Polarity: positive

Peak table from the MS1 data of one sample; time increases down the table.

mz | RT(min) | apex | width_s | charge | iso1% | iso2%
115.969 | 6.76 | 1.8e1 | 10 | - | - | -
111.984 | 6.77 | 1.4e1 | 5 | - | - | -
130.970 | 6.77 | 6.9e1 | 52 | - | - | -
130.014 | 6.78 | 2.5e1 | 6 | - | - | -
186.956 | 6.82 | 4.3e1 | 4 | - | - | -
143.045 | 6.82 | 1.2e1 | 4 | - | - | -
169.981 | 6.83 | 1.6e1 | 6 | - | - | -
877.210 | 6.85 | 1.4e1 | 5 | - | - | -
112.020 | 6.87 | 3.3e1 | 21 | - | - | -
158.002 | 6.87 | 3.1e1 | 10 | - | - | -
115.968 | 6.90 | 1.9e1 | 4 | - | - | -
102.017 | 6.91 | 1.5e1 | 6 | - | - | -
128.956 | 6.92 | 5.5e1 | 16 | - | - | -
113.968 | 6.93 | 6.7e1 | 58 | - | - | -
141.963 | 6.93 | 4.5e1 | 5 | - | - | -
112.017 | 6.93 | 2.2e1 | 6 | - | - | -
186.958 | 6.95 | 4.8e1 | 8 | - | - | -
111.023 | 6.96 | 6.5e1 | 81 | - | - | -
141.959 | 6.98 | 3.3e1 | 8 | - | - | -
599.264 | 6.98 | 5.5e1 | 8 | - | - | -
557.131 | 6.99 | 5.0e1 | 6 | 1 | 22 | -
102.022 | 7.01 | 1.8e1 | 4 | - | - | -
143.042 | 7.01 | 1.4e1 | 3 | - | - | -
631.107 | 7.02 | 1.4e1 | 6 | - | - | -
159.969 | 7.02 | 1.4e1 | 6 | - | - | -
100.512 | 7.02 | 1.2e1 | 7 | - | - | -
112.963 | 7.04 | 1.2e1 | 6 | - | - | -
111.985 | 7.05 | 2.1e1 | 7 | - | - | -
186.955 | 7.08 | 3.3e1 | 5 | - | - | -
714.010 | 7.09 | 4.4e1 | 4 | - | - | -
601.271 | 7.09 | 1.8e1 | 5 | - | - | -
143.959 | 7.09 | 1.3e1 | 3 | - | - | -
112.964 | 7.10 | 1.3e1 | 6 | - | - | -
301.059 | 7.12 | 5.0e1 | 5 | - | - | -
717.308 | 7.12 | 1.8e1 | 6 | - | - | -
121.102 | 7.13 | 1.2e1 | 7 | - | - | -
367.165 | 7.14 | 5.9e1 | 6 | - | - | -
387.133 | 7.14 | 3.0e1 | 5 | - | - | -
135.117 | 7.14 | 2.8e1 | 2 | - | - | -
709.334 | 7.14 | 2.7e1 | 5 | - | - | -
706.324 | 7.14 | 1.9e1 | 4 | - | - | -
1093.409 | 7.14 | 1.8e1 | 3 | - | - | -
267.056 | 7.15 | 3.4e1 | 3 | - | - | -
594.240 | 7.15 | 2.4e1 | 4 | - | - | -
693.309 | 7.15 | 1.7e1 | 4 | - | - | -
257.184 | 7.15 | 6.1e1 | 6 | - | - | -
505.324 | 7.15 | 5.7e1 | 4 | - | - | -
159.117 | 7.15 | 5.1e1 | 6 | - | - | -
360.258 | 7.15 | 4.5e1 | 9 | - | - | -
171.103 | 7.15 | 2.2e1 | 6 | - | - | -
557.135 | 7.16 | 4.4e1 | 5 | - | - | -
167.141 | 7.16 | 2.6e1 | 6 | - | - | -
1091.423 | 7.16 | 2.5e1 | 4 | - | - | -
258.187 | 7.16 | 2.2e1 | 4 | - | - | -
1094.432 | 7.16 | 1.7e1 | 6 | - | - | -
110.019 | 7.16 | 1.6e1 | 7 | - | - | -
775.228 | 7.16 | 1.4e1 | 4 | - | - | -
213.146 | 7.17 | 5.2e1 | 6 | - | - | -
177.124 | 7.17 | 5.0e1 | 6 | - | - | -
151.113 | 7.17 | 1.2e1 | 5 | - | - | -
311.208 | 7.18 | 3.5e1 | 3 | - | - | -
585.370 | 7.18 | 3.1e1 | 3 | - | - | -
135.120 | 7.18 | 3.0e1 | 4 | - | - | -
335.170 | 7.18 | 1.6e1 | 5 | - | - | -
1096.432 | 7.18 | 1.5e1 | 5 | - | - | -
150.135 | 7.18 | 1.3e1 | 3 | - | - | -
497.109 | 7.19 | 6.9e1 | 4 | - | - | -
235.164 | 7.19 | 4.9e1 | 3 | - | - | -
487.302 | 7.19 | 3.7e1 | 5 | - | - | -
133.106 | 7.19 | 3.0e1 | 7 | - | - | -
365.118 | 7.20 | 5.4e1 | 6 | - | - | -
387.127 | 7.20 | 3.7e1 | 5 | - | - | -
315.224 | 7.20 | 1.3e1 | 3 | - | - | -
497.116 | 7.22 | 7.3e1 | 3 | - | - | -
186.951 | 7.24 | 3.8e1 | 4 | - | - | -
115.970 | 7.24 | 1.9e1 | 8 | - | - | -
130.015 | 7.26 | 2.2e1 | 6 | - | - | -
659.100 | 7.26 | 1.9e1 | 6 | - | - | -
141.963 | 7.27 | 3.8e1 | 23 | - | - | -
111.986 | 7.27 | 1.9e1 | 6 | - | - | -
100.515 | 7.28 | 1.5e1 | 12 | - | - | -
154.998 | 7.32 | 1.9e1 | 5 | - | - | -
171.991 | 7.32 | 1.4e1 | 6 | - | - | -
226.175 | 7.35 | 2.6e1 | 4 | - | - | -
130.011 | 7.36 | 1.7e1 | 10 | - | - | -
186.958 | 7.38 | 4.2e1 | 12 | - | - | -
169.973 | 7.38 | 1.6e1 | 6 | - | - | -
102.019 | 7.39 | 1.5e1 | 5 | - | - | -
128.955 | 7.41 | 5.1e1 | 22 | - | - | -
158.004 | 7.41 | 3.4e1 | 21 | - | - | -
111.990 | 7.41 | 2.3e1 | 8 | - | - | -
112.020 | 7.42 | 3.8e1 | 19 | - | - | -
110.018 | 7.43 | 1.4e1 | 4 | - | - | -
169.978 | 7.45 | 2.1e1 | 11 | - | - | -
186.953 | 7.48 | 3.8e1 | 7 | - | - | -
111.986 | 7.48 | 2.5e1 | 6 | - | - | -
171.993 | 7.48 | 1.6e1 | 7 | - | - | -
159.966 | 7.48 | 1.4e1 | 6 | - | - | -
141.965 | 7.49 | 3.7e1 | 7 | - | - | -
165.127 | 7.50 | 6.1e1 | 3 | - | - | -
